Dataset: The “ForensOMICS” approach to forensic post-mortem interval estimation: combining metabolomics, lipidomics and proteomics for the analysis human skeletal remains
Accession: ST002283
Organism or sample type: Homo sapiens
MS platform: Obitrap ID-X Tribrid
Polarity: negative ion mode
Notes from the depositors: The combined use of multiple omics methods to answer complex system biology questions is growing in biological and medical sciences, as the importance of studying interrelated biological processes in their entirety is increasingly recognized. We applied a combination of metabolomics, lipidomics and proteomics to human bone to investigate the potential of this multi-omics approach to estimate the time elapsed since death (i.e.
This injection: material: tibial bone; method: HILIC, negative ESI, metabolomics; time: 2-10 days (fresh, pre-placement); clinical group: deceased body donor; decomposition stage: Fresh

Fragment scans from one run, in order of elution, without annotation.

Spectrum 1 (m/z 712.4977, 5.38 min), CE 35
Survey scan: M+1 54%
91.0220	80
173.1881	91
250.9859	81
252.7587	79
280.8662	88
394.2095	100
528.0712	91
701.7518	88

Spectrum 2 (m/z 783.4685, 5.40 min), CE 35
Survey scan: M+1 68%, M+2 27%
86.8682	18
89.1197	23
100.9329	100
105.0331	21
118.9476	25
158.9743	63
210.8411	36
246.2953	43
280.1373	43
388.3312	42
664.5322	39
683.0151	53
713.3704	43
767.2959	43

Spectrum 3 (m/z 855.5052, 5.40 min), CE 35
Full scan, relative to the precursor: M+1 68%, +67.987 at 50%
104.8653	38
109.0673	36
112.9848	100
168.8780	46
277.0989	63
314.3184	63
692.8944	71

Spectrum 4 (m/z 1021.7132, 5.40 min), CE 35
163.1002	69
189.1377	76
686.5087	100
732.9859	96
786.3464	97
837.4278	91

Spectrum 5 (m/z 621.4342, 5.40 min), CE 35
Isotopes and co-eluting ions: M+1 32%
270.8338	88
309.0477	80
406.4396	91
423.5013	91
439.6525	76
521.0253	91
523.9696	96
596.7137	100

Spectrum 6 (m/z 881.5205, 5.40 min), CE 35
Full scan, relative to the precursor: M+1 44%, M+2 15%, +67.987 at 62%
109.0298	14
112.0938	18
112.9848	100
132.1312	17
252.2292	21
313.7445	21
329.0723	27
330.2570	25
331.9193	26
440.5322	26
487.3524	24
590.1080	27
685.5250	63

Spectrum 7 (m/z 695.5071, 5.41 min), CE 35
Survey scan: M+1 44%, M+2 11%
82.1100	33
241.2588	30
281.2468	100
282.2499	94
293.2115	38
306.7677	26
315.1308	28
328.6805	27
419.6985	29
571.5255	33

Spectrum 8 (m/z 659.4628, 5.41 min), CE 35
95.8851	4
123.0965	4
207.1711	4
268.2784	4
375.2371	9
376.2386	13
463.2868	15
480.2949	34
481.2974	100
484.2983	5
595.3846	5
613.3940	89

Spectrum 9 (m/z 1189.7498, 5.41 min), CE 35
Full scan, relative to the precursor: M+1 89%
114.1185	34
123.1556	41
144.1653	34
152.0501	42
190.9144	43
221.1525	100
316.8314	57
330.2869	56
474.8054	58
476.4308	48
623.8846	67
718.9207	51
788.7687	54
900.3120	59
921.1575	57
968.2440	53
968.5887	85
1033.4075	63

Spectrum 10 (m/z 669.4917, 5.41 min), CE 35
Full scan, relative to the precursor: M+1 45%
148.9278	26
211.9885	25
255.2313	100
293.2095	42
314.9442	29
340.1886	26
355.9345	29
480.5073	30
487.2374	26
621.6225	27

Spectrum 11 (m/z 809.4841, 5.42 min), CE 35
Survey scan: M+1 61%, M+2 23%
87.9629	12
100.9329	87
100.9361	20
101.9331	23
115.9200	54
116.9199	24
125.0974	17
133.1385	18
151.0832	21
158.9743	100
159.9744	36
163.1448	19
185.0517	20
197.1221	22
212.7594	21
458.3193	27

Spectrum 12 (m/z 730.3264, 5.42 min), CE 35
100.9337	32
115.9205	19
117.8970	12
158.9757	33
178.8451	11
200.1062	11
266.3261	11
276.0622	11
462.2886	76
466.3600	11
550.4417	12
552.3385	77
563.9689	13
594.3846	56
657.4960	13
684.4362	100

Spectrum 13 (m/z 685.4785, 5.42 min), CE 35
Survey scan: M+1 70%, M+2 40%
106.1470	46
112.9848	91
121.0577	44
123.1572	50
175.8675	46
238.8893	54
281.2459	65
505.3159	56
507.3177	100
639.4128	82
670.9252	54

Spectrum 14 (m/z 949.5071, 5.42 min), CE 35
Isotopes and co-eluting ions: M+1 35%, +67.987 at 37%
100.0299	26
102.8832	20
112.9850	100
123.0905	33
132.1150	26
165.1673	34
196.1902	36
271.1257	41
320.8631	43
569.1107	38
663.9012	38
671.6763	38
788.5438	46
922.9799	39

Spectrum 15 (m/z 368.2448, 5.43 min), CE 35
168.0235	8
181.0342	11
183.0497	15
187.1967	9
199.0448	14
224.0760	65
236.0395	10
247.0833	11
268.0652	12
296.0969	62
324.0914	100

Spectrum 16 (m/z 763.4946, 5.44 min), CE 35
109.9855	5
112.9849	26
147.8553	6
162.1835	6
202.2046	7
236.8494	8
255.2304	10
258.9957	7
454.0463	9
512.2704	9
540.4035	8
627.5176	100
686.5705	8
703.5375	25
717.5672	67

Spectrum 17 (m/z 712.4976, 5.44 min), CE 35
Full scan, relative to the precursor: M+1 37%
89.9950	81
90.0285	77
128.8431	84
140.9252	84
161.0104	91
217.0463	100
283.3452	83
341.4139	75
474.9543	75

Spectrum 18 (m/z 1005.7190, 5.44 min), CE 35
143.8212	59
193.1677	100
195.1051	76
580.0093	90
618.1422	89
715.6147	90
722.5443	97

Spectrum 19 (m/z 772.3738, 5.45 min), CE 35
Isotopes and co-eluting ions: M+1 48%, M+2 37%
100.9328	42
115.9200	25
158.9744	58
162.0124	16
169.7954	17
184.1190	17
212.0363	16
221.7525	17
248.7931	16
332.0171	17
338.6791	21
391.8640	18
462.2831	75
462.3235	17
594.3805	100
644.1368	22
726.4776	50
748.7080	19

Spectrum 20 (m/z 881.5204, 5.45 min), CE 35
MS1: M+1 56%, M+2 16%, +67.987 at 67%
112.9848	100
116.8533	12
123.1397	13
127.8669	15
136.1111	12
145.8230	16
156.1283	17
180.9719	19
197.8877	14
226.9995	16
273.8026	19
284.3512	16
367.4370	19
572.9905	21
685.5263	60
868.9706	23

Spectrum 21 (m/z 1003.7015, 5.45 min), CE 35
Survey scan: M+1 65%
115.8473	59
186.8583	79
268.0386	86
364.3920	88
365.1591	85
471.3954	84
517.4077	97
553.6165	83
699.0134	100
833.3663	87
875.5751	97
896.0328	87
918.7003	88

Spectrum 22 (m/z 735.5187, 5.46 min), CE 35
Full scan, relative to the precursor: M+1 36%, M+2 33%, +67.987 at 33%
106.9852	6
113.0077	6
120.8499	6
168.0418	18
172.0334	7
297.2632	10
331.1183	11
371.7442	10
511.5943	11
685.5256	100

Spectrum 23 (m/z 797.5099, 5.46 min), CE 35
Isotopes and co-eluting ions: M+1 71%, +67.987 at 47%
96.9593	100
120.9065	31
207.0755	43
245.8717	51
330.7663	62
503.7484	51

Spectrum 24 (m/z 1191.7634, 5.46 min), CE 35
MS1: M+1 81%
109.8932	9
114.0228	10
221.1535	26
243.0584	16
286.0375	14
303.7064	14
389.2295	18
443.9850	15
448.4612	17
477.7516	15
636.1285	16
915.5949	100
969.6028	63
1191.7487	18

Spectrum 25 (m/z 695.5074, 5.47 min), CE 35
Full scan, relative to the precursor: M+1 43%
147.9122	6
151.9796	5
190.0869	5
217.8579	6
223.9344	5
256.2223	5
281.2466	100
293.2104	41
465.1707	6
493.5794	6

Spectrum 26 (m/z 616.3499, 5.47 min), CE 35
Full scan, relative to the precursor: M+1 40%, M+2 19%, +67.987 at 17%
166.0655	6
169.1518	6
239.9211	6
383.2863	7
480.2945	21
481.2979	100
571.3469	67

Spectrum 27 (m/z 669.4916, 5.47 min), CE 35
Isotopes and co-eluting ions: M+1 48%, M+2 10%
142.1022	31
224.8533	32
255.2319	100
293.2110	69
486.7757	32
525.6364	30

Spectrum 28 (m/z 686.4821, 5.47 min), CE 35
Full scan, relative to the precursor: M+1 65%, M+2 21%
113.0666	28
213.1151	32
508.3248	100
640.4200	58
648.1898	32

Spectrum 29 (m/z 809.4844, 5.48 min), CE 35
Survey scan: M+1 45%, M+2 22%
87.9182	4
100.9328	82
101.9385	5
115.9199	45
118.9602	8
129.8954	8
158.9744	100
160.0641	11
178.8447	11
220.0326	11
239.8996	11
424.6647	13
566.7264	10
645.6915	14
719.3597	13

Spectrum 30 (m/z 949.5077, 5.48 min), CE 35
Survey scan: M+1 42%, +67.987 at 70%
100.9037	27
112.9848	100
120.0307	33
203.9363	48
231.2236	47
296.9447	54
357.0481	45
424.2834	51
428.0686	53
574.2252	52
